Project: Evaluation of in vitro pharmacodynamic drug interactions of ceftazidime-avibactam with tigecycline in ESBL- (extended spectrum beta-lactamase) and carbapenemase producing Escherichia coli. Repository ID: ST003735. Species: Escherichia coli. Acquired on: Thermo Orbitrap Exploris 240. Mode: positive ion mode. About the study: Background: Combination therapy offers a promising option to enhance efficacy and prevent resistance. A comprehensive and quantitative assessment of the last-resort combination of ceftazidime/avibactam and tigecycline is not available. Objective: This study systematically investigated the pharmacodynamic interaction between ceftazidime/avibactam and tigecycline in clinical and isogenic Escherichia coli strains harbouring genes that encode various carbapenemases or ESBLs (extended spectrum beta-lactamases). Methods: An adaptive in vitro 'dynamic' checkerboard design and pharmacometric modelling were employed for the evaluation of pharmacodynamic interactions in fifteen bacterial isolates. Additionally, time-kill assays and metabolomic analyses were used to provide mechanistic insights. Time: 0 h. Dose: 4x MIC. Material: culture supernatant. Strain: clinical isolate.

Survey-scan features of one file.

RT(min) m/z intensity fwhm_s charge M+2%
4.68 167.0919 8.6e5 6 - -
4.68 263.1583 6.8e5 6 - -
4.70 103.0540 3.8e6 7 - -
4.70 167.0832 2.1e6 8 - -
4.70 166.0788 2.1e6 6 - -
4.70 130.0496 1.2e6 12 - -
4.70 614.2702 7.3e5 7 - -
4.71 166.0812 4.2e6 8 - -
4.71 236.0914 1.4e6 9 - -
4.71 118.0648 7.9e5 16 - -
4.73 65.7850 2.4e6 7 - -
4.73 166.0579 1.5e6 12 - -
4.73 523.2388 1.1e6 14 - -
4.73 371.1766 1.0e6 9 - -
4.73 178.0859 9.8e5 12 - -
4.73 120.0772 9.4e5 7 - -
4.73 166.0765 8.7e5 8 - -
4.73 443.2491 7.3e5 15 - -
4.74 491.2855 7.7e6 12 1 -
4.74 264.1354 6.3e6 14 - -
4.74 132.0995 5.4e6 6 - -
4.74 168.0902 2.8e6 14 - -
4.74 263.0794 2.8e6 14 - -
4.74 166.0563 1.9e6 13 - -
4.74 228.4165 1.8e6 20 - -
4.74 333.1439 1.7e6 8 - -
4.74 542.3538 1.6e6 22 - -
4.74 595.2748 1.4e6 9 - -
4.74 561.2903 1.1e6 14 - -
4.74 554.3174 8.4e5 14 - -
4.74 302.0975 6.7e5 13 - -
4.76 190.0859 2.1e6 14 - -
4.76 107.0489 1.4e6 15 - -
4.76 251.1362 1.4e6 20 - -
4.76 267.1102 9.6e5 19 - -
4.76 193.1049 9.4e5 16 - -
4.78 103.0540 5.2e6 9 - -
4.78 126.1006 3.1e6 16 - -
4.78 537.2544 2.8e6 17 1 -
4.78 513.2674 7.1e5 12 - -
